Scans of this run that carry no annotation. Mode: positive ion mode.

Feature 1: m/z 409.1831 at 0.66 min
m/e          intensity
-------------------------
409.1829     100
407.1895     90
349.1827     12
305.1595     3
80.0542      2
171.0070     2
350.1907     2
360.2470     2
363.1578     1
400.0073     1
288.8851     1
87.0446      1
168.0214     1
351.9734     1
181.9377     1
282.1642     1
255.0285     1
279.0976     1
145.0617     1
199.1680     1
347.2955     1
142.0061     1
223.8692     1

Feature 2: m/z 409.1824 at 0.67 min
m/e          intensity
-------------------------
409.1815     100
407.1876     96
349.1816     11
259.1268     3
350.1792     3
305.1572     2
339.2247     2
363.9831     2
84.0436      1
231.0903     1
151.0820     1
189.0400     1
226.0452     1
271.9101     1
394.6810     1
212.1229     1
367.1725     1
245.0555     1
364.1597     1
407.1158     1
161.9958     1
182.9757     1
287.9153     1
210.1278     1
370.0702     1

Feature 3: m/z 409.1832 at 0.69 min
m/e          intensity
-------------------------
407.1877     100
409.1825     85
349.1817     10
350.1870     2
351.1922     1
407.1049     1
127.0481     1
208.0160     1
183.0806     1
373.6644     1

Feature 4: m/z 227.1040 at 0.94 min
m/e          intensity
-------------------------
227.1040     100
207.0526     18
181.9487     14
205.0894     13
225.0624     13
189.0416     12
181.0340     11
118.9675     9
152.0610     8
161.0648     8
113.0371     7
118.9424     7
115.9662     7
153.9532     6
184.9683     6
133.1017     6
121.0641     5
198.9535     5
161.9663     5
179.9801     5
209.1163     5
202.9517     5
203.0019     5
204.9677     5
128.9510     5
207.9822     5
89.0632      5
153.0824     5

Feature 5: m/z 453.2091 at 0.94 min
m/e          intensity
-------------------------
451.2137     100
453.2107     66
393.2112     20
394.2105     3
166.0613     1
336.0231     1
355.2448     1
450.2616     1
107.0453     1
235.0246     1
99.9783      1
266.1484     1
201.1813     1
239.0795     1
396.0626     1
391.1710     1
90.0536      1
288.9909     1
291.0831     1

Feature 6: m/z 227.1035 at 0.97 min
m/e          intensity
-------------------------
227.1031     100
205.0922     16
181.9490     10
207.0519     8
145.0214     7
163.0157     7
161.0663     7
163.9402     7
144.9565     6
170.0203     5
185.0344     5
117.9764     5
181.0432     5
174.9865     5
139.0513     4
137.0117     4
135.1149     4
159.9719     4
171.0117     4
105.0650     4
98.9895      4
116.9742     4
130.9623     3
179.9525     3
142.9625     3
131.9719     2

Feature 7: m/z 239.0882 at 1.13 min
m/e          intensity
-------------------------
239.0913     100
215.9123     14
212.0227     11
161.0046     10
195.1250     10
217.0236     10
233.0694     9
168.9152     8
160.9866     8
174.9284     7
141.9506     6
170.9239     6
214.9332     6
89.0593      5

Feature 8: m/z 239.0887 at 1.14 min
m/e          intensity
-------------------------
239.0892     100
206.9299     9
210.0462     9
133.0833     9
214.9333     9
117.0915     8
87.0443      8
219.0835     8
195.1248     8
227.1346     7
89.0594      7
221.1507     7
232.9411     7
194.9896     6
221.2253     6
155.9683     6
84.9609      6
136.9665     5

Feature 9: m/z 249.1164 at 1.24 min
m/e          intensity
-------------------------
249.1177     100
207.0520     17
235.9655     13
88.8933      12
97.9926      11
173.9957     11
225.0620     11
197.0153     11
161.0662     10
224.9249     10
227.1027     10
97.0652      9
165.9929     9
202.0450     8
193.9097     8
169.0204     7
171.1357     7
109.0996     7
233.0708     7
244.9405     6
121.0272     4

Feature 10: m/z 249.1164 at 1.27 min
m/e          intensity
-------------------------
249.1157     100
207.0546     20
163.0261     19
221.0666     14
245.1047     12
128.9641     12
217.1165     12
179.0018     11
137.0122     10
182.0404     10
241.0276     10
233.0630     10
109.0821     9
205.0422     8
95.8574      5

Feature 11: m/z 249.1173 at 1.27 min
m/e          intensity
-------------------------
249.1151     100
161.0662     33
207.0505     28
181.0410     23
163.0312     20
203.9369     15
122.0412     13
227.1098     13
179.0035     12
196.0843     12
234.0728     12
133.9622     11
183.0807     10
226.9490     10
232.1089     10
195.0574     9
225.0599     9
204.0048     9
189.0454     8
133.0504     7
187.9691     4

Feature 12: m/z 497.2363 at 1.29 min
m/e          intensity
-------------------------
495.2427     100
497.2344     59
437.2357     4
453.2008     2
321.8662     2
381.1250     2
399.7898     2
91.0541      2
342.0787     2
371.3364     2
241.0923     2
438.2389     2
461.4346     2
432.9675     1
101.0192     1
407.1858     1
227.0013     1
450.6637     1
212.0085     1
247.0846     1
285.0385     1
144.9611     1
229.0792     1
283.1802     1
373.8282     1
445.8590     1
83.0503      1
340.0205     1

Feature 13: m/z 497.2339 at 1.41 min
m/e          intensity
-------------------------
495.2409     100
497.2362     39
437.2404     11
263.9482     3
470.7758     3
314.0360     2
231.0880     2
495.1821     2
327.1714     2
494.7732     2
490.8046     2
366.8500     2
319.1367     2
174.0040     2
300.8847     2
495.0850     2
170.9143     2
254.9405     2
363.1604     2
375.8239     2
450.0507     2
168.9220     2
157.9677     1
295.0290     1
495.3080     1
276.1136     1
312.9324     1
439.1812     1

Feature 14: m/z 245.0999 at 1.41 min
m/e          intensity
-------------------------
245.0993     100
126.0453     15
242.9269     14
235.0820     14
232.1617     13
175.0621     12
209.1052     11
198.1895     10
228.1293     10
167.1083     9
221.9069     9
134.9473     8

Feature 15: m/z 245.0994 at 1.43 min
m/e          intensity
-------------------------
245.1001     100
98.0680      11
112.9902     10
190.0936     10
81.0704      10
102.0905     9
159.0608     8
186.1846     7

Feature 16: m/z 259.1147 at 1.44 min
m/e          intensity
-------------------------
259.1141     100
205.0155     28
230.2408     19
221.1053     19
148.0372     17
242.0829     15
147.0008     15
218.9936     15
87.0365      14
141.0055     14
212.0061     14
161.9920     13
236.0031     13
216.0043     13
227.1929     13
127.0390     12
182.9715     12
252.9626     11
221.9969     11
188.9726     10
186.9400     10
209.0296     9
220.0086     8
256.9005     8

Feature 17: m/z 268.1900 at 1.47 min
m/e          intensity
-------------------------
268.1888     100
121.0634     21
132.9565     20
263.0560     16
227.0260     15
174.9818     14
245.0469     14
165.0893     13
180.9335     12
221.0330     12
133.0730     11
216.9648     11
149.0045     11
264.0505     10
169.0292     10
246.9216     10
185.0167     9
262.8958     9
266.2632     9
163.0835     8
195.1240     8
204.9440     8
261.9269     8
225.0145     5

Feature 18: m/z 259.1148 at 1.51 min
m/e          intensity
-------------------------
259.1124     100
235.0884     19
119.0899     16
161.0463     16
234.9482     15
236.0028     15
100.0238     12
200.9967     12
223.1446     11
137.0054     11
160.0751     11
165.0935     11
176.9844     10
252.9648     9
257.0968     8
162.0936     8
236.9918     8
81.0294      7

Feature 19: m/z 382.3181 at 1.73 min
m/e          intensity
-------------------------
183.1492     100
156.1376     77
184.1558     17
157.1435     9
339.9152     8
196.0089     7
331.8490     7
223.0275     7
256.0536     6
273.0738     6
174.0014     5
208.9880     5
283.1694     5
233.1525     5
335.8844     5
182.8344     5
100.9986     4
301.1729     4
200.0693     4
81.0717      4
357.8301     4
168.0236     4
311.1913     4
286.2593     3
359.8480     3
171.1345     3
161.0909     3
209.8257     3

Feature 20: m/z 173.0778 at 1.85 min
m/e          intensity
-------------------------
173.0804     100
145.0741     16
132.0037     11
112.9949     7
90.9529      6
155.1109     5
149.9626     4
151.9779     4
130.9501     3
87.0426      3

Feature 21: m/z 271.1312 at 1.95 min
m/e          intensity
-------------------------
271.1349     100
163.0273     22
269.2599     18
181.0439     17
250.0097     15
249.1067     14
175.1113     13
249.1358     13
219.8788     12
161.0635     12
238.9196     12
127.9926     11
251.2344     11
126.0437     11
207.0365     11
128.9821     11
116.1051     10
251.0779     10
269.2096     10
190.9879     9
233.0679     9
204.8955     9
195.1000     9
269.1884     9
246.8900     8
188.0127     8
209.0217     8
241.0396     8

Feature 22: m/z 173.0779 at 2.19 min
m/e          intensity
-------------------------
173.0768     100
150.0141     18
167.9504     10
115.0555     6
148.9769     6
161.0258     6
114.9682     5
125.9871     4
84.9576      4
122.0176     4
152.0294     4

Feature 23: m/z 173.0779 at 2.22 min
m/e          intensity
-------------------------
173.0772     100
150.0125     23
148.9771     8
87.0399      8
110.0936     7
99.0043      6
108.9588     6

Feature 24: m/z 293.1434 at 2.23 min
m/e          intensity
-------------------------
293.1438     100
207.0546     14
163.0277     8
225.0643     6
181.0421     6
189.0427     5
193.1339     5
161.0625     5
196.0851     5
251.0732     4
183.0803     4
149.0256     4
218.1042     4
117.9321     3
277.9611     3
150.9672     3
107.0716     3
148.0567     3
208.0505     3
137.0121     3
143.1055     3
188.0481     3
205.1558     3
202.1006     3
190.0498     2
252.9079     2
133.9679     2
89.0598      2

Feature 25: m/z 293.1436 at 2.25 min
m/e          intensity
-------------------------
293.1436     100
251.0814     14
207.0570     14
163.0249     9
277.0960     6
145.0176     6
139.0505     6
233.0762     4
181.0357     4
206.0990     3
133.9714     3
189.0414     3
94.9337      3
271.1246     3
174.0729     2
196.0879     2
284.9800     2
169.0818     2
179.0052     2
100.9863     2
143.0007     2
171.0228     2
146.0187     2
147.0281     2
194.0554     2
115.9620     2
121.1004     2
135.1140     2

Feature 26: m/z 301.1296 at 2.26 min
m/e          intensity
-------------------------
204.0732     100
89.0581      78
301.1276     77
178.9980     70
147.0389     60
249.0400     60
205.0163     50
160.0452     38
97.0643      35
182.0574     34
293.0682     33
248.0504     32
176.9850     31
196.0068     27
231.0232     27
222.0191     26
116.9629     25
203.0918     25
207.0495     24
251.0804     24
133.0841     23
203.0736     22
203.1405     22
125.0294     20
225.0967     20
85.0638      19
102.1392     18
181.0634     18

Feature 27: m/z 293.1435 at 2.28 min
m/e          intensity
-------------------------
293.1432     100
207.0525     37
251.0788     21
277.0957     11
225.0634     8
181.0376     8
182.0426     7
271.1311     6
183.0782     6
189.0409     6
155.0225     5
163.0287     5
196.0834     5
249.0628     5
249.1192     5
205.0392     5
151.0253     4
173.1238     4
227.1057     4
177.0605     4
161.0686     3
252.0831     3
145.0150     3
199.0576     3
197.0314     3
206.0863     3
229.0248     3
115.9545     3

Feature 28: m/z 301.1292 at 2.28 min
m/e          intensity
-------------------------
182.0598     100
204.0688     87
205.0148     83
160.0443     82
147.0385     72
89.0586      67
204.0074     48
222.0154     43
178.9974     43
223.0262     39
183.0757     38
278.1223     37
176.9836     37
134.9748     35
181.0638     33
293.0695     33
249.0413     31
235.0862     29
247.0940     27
277.0887     27
133.0951     25
138.0309     25
263.0651     24
146.0396     23
161.0685     23
226.0824     22
248.0396     21
159.1152     21

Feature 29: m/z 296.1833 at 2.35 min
m/e          intensity
-------------------------
89.0594      100
133.0855     69
102.0681     31
80.0555      23
124.0806     18
177.1153     14
155.0987     13
134.0903     8
90.0640      7
146.0930     7
87.0467      6
268.1157     6
193.0393     6
247.0848     5
151.0958     5
116.0052     5
152.1105     4
168.9795     4
91.0755      4
118.9424     4
115.0735     4
135.0859     3
219.1169     3
164.1000     3
283.0130     3
194.1093     3
105.0665     3
163.9914     3

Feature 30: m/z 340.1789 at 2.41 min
m/e          intensity
-------------------------
340.1792     100
89.0593      34
133.0853     21
338.1741     8
102.0677     7
124.0807     6
177.1122     6
80.0541      6
87.0450      6
144.0778     3
90.0626      3
178.1148     3
188.1058     3
134.0887     2
107.0686     2
146.0917     2
199.1265     2
327.2093     2
155.0966     2
91.0697      1
142.0942     1
286.8223     1
168.0944     1
159.0955     1
253.9852     1
152.0426     1
287.1478     1
109.0550     1

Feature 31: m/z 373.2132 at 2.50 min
m/e          intensity
-------------------------
89.0594      100
133.0854     48
177.1095     27
102.0673     15
144.0786     12
124.0798     10
166.0926     9
155.0975     8
371.2724     8
90.0620      7
146.0938     6
111.0438     6
265.1702     6
371.2332     6
200.1302     5
111.0736     5
129.0562     5
88.0528      5
239.2820     5
134.0878     5
170.0768     5
311.1740     5
107.0719     4
115.0729     4
176.0369     4
80.0515      4
101.0624     4
188.1032     4

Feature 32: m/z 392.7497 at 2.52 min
m/e          intensity
-------------------------
89.0599      100
133.0854     46
177.1125     33
87.0449      17
391.1980     12
155.0986     11
124.0826     10
102.0686     10
80.0548      9
149.0217     9
134.0889     8
90.0629      8
113.0612     7
221.1389     6
146.0902     5
103.0396     5
131.0750     5
187.0955     5
173.0770     4
147.0649     4
163.0286     3
103.0749     3
144.0783     3
182.0032     3
291.2049     3
79.0555      3
381.1122     3
164.1080     3

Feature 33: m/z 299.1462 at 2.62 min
m/e          intensity
-------------------------
299.1473     100
227.1014     15
214.1287     13
201.1380     12
205.0878     12
293.1870     12
187.0801     11
253.2521     11
155.1086     11
224.0232     10
132.9411     10
133.0664     10
212.1993     10
171.1132     9
205.1199     9
179.0651     8
216.0692     8
266.9205     8
83.0874      8
123.1192     8
257.2405     8
195.1194     7
245.1361     7
283.1710     7
202.0789     7
297.1328     6
142.0752     5
224.0779     5

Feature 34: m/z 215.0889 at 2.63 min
m/e          intensity
-------------------------
215.0916     100
83.0860      8
97.1018      8
211.0504     8
198.1515     7
190.0697     7
144.0794     6
153.0237     6
213.1818     5
78.0080      5

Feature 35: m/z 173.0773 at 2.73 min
m/e          intensity
-------------------------
173.0790     100
150.0137     17
155.1051     11
149.9402     10
115.0081     8
132.9603     7
155.9743     7
90.9036      5
84.9533      5

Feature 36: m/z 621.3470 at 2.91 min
m/e          intensity
-------------------------
621.3447     100
540.0020     4
243.9384     3
247.9317     3
413.9789     3
331.9522     3
230.1446     2
475.9883     2
245.9335     2
290.9263     2
260.1172     2
288.9446     2
166.0895     2
415.9718     2
619.3258     2
212.9209     2
251.0813     2
230.9270     2
228.9167     2
456.0000     2
227.9313     2
265.1654     2
393.9763     2
89.0602      2
177.1111     2
241.9456     1
381.1748     1
558.0208     1

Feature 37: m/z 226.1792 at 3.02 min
m/e          intensity
-------------------------
226.1819     100
181.1675     21
114.0885     14
148.0183     13
92.0585      12
198.1297     11
124.1099     10
95.0843      10
97.0658      9
165.1266     9
113.9652     9
190.1516     9
153.1571     8
166.1284     8
179.1156     8
180.1758     8
109.1000     7
120.0930     7
219.8780     7
81.0713      6
208.0249     5
191.1749     3

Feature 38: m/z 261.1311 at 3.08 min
m/e          intensity
-------------------------
261.1306     100
199.1714     15
259.1184     14
149.0087     13
113.0583     13
123.0784     11
106.0036     11
124.1243     11
136.0904     10
120.9672     8

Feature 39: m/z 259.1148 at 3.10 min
m/e          intensity
-------------------------
259.1146     100
175.0807     16
157.1231     13
225.8866     12
132.0967     12
135.0805     12
237.1415     10
174.0769     10
97.1008      8
257.2455     7
131.0867     6
197.0478     5

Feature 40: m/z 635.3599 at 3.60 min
m/e          intensity
-------------------------
635.3615     100
633.3807     31
171.1373     6
633.2795     4
202.1844     3
175.0942     3
227.1935     2
632.4041     2
273.1786     2
262.2331     2
119.0831     2
155.0832     2
269.2094     2
589.3597     2
87.0429      2
491.2619     2
201.1590     2
172.1375     2
311.1918     2
109.1074     2
161.1215     2
223.1289     2
226.1822     2
355.1302     2
244.0895     1
295.2140     1
405.1519     1
426.2656     1

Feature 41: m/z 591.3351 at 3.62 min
m/e          intensity
-------------------------
591.3365     100
589.3586     28
227.1976     6
89.0589      3
172.1440     2
199.1629     2
131.0692     2
349.2332     2
518.4326     2
219.1388     2
321.2424     2
457.2847     2
80.0556      2
177.1106     2
129.1303     2
135.0231     2
170.1084     2
455.1855     2
545.3160     1
274.0100     1
326.2624     1
175.1169     1
169.1030     1
395.6623     1
183.1178     1
502.3014     1
196.1181     1
201.0366     1

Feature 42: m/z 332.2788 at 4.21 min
m/e          intensity
-------------------------
87.0436      100
332.2801     65
195.1261     8
88.0510      6
270.2454     6
85.0982      6
81.0318      5
289.1646     4
89.0572      4
175.0304     3
183.9816     3
273.8758     3
133.0831     3
215.1073     3
246.2373     3
135.1151     3
311.2054     3
202.9113     2
233.0670     2
229.2084     2
289.2964     2
243.2055     1

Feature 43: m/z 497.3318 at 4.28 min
m/e          intensity
-------------------------
227.2002     100
89.0593      23
133.0857     17
228.2035     16
177.1124     7
183.1739     4
87.0433      3
494.2940     3
85.1008      3
221.1357     2
80.0542      2
95.0842      2
155.0097     2
144.0760     2
494.7912     2
102.0662     2
121.0636     2
98.9834      2
134.0903     2
124.0816     2
166.0891     2
188.1024     1
131.0724     1
83.0856      1
333.1827     1
229.2053     1
210.1167     1

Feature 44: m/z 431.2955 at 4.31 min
m/e          intensity
-------------------------
227.1998     100
89.0593      26
133.0852     20
228.2027     13
177.1109     7
183.1728     4
87.0438      4
95.0865      4
85.1011      3
428.7531     2
145.0607     2
413.2984     2
326.2719     2
107.0693     2
106.0484     2
102.0723     1
109.1007     1
97.0997      1
229.2061     1
251.0801     1
395.2891     1
124.0806     1
429.2615     1
155.1000     1
111.0758     1

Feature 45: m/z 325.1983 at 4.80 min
m/e          intensity
-------------------------
325.1999     100
315.8972     11
77.0391      10
84.0798      10
167.1069     10
229.0096     9
153.0066     9
79.0532      8
117.0745     8
137.1325     8
141.1285     8
308.1694     7
149.0997     7
150.1360     7
323.2466     7
221.1327     6
303.1820     6
226.0884     6
323.2173     6
223.0230     5

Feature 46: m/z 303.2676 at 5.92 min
m/e          intensity
-------------------------
81.0327      100
105.0695     41
131.0849     40
79.0544      30
81.0691      30
121.1011     29
95.0843      28
83.0869      26
119.0867     25
109.1004     25
133.0997     23
173.1324     20
123.0788     19
137.0960     19
111.0801     16
95.0501      16
149.1288     15
83.0519      15
199.1658     14
91.0564      14
145.1003     14
93.0716      13
135.1192     12
107.0846     11
191.1874     11
203.1750     11
123.1177     11
121.0631     10

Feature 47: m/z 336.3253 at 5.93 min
m/e          intensity
-------------------------
336.3259     100
224.1758     69
195.1305     9
150.1227     7
194.1234     7
225.1788     6
152.1392     3
95.0685      2
164.1441     2
196.1352     2
135.1467     1
110.0915     1
153.1451     1
182.1572     1
153.1097     1
137.1281     1
188.1096     1
209.1600     1
254.2150     1
95.1042      1

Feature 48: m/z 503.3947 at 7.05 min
m/e          intensity
-------------------------
227.1996     100
171.1368     85
228.2046     14
172.1402     11
311.2971     6
312.2918     3
109.1033     3
95.0834      2
227.1455     2
119.0772     1
133.0891     1
199.1631     1
85.0992      1
227.0515     1
501.3735     1
200.1735     1

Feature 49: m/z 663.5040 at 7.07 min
m/e          intensity
-------------------------
199.1688     100
227.2001     98
339.3260     24
228.2032     14
200.1729     11
340.3293     5
133.0849     2
201.1751     1
89.0590      1

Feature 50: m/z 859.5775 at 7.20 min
m/e          intensity
-------------------------
859.5775     100
227.1999     8
856.6267     7
855.6116     7
855.6777     4
228.2052     2
199.1679     2
857.5936     2
633.3821     2
545.3256     1
123.1192     1
229.2074     1
89.0597      1
856.6913     1
183.1158     1
277.2137     1
485.3036     1
200.1704     1
255.2285     1
771.5214     1
171.1065     1
289.2317     1
559.3654     1
261.2130     1
103.0762     1
342.8080     1
407.2401     1
413.2463     1

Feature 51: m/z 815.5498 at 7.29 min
m/e          intensity
-------------------------
815.5504     100
227.2000     8
589.3563     6
228.2041     5
812.5954     3
811.5933     2
813.5762     2
501.3040     2
590.3621     1
457.2753     1
255.2309     1
615.3668     1
413.2497     1
95.0854      1
229.2032     1
458.2792     1
545.3329     1

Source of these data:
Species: Homo sapiens
Instrument: maXis
Study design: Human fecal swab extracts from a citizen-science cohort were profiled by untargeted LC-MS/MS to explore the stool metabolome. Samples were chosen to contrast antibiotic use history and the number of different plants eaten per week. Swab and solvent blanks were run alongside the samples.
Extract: 90% ethanol
Material: feces (swab extract)
Project: AMG 500 09202016
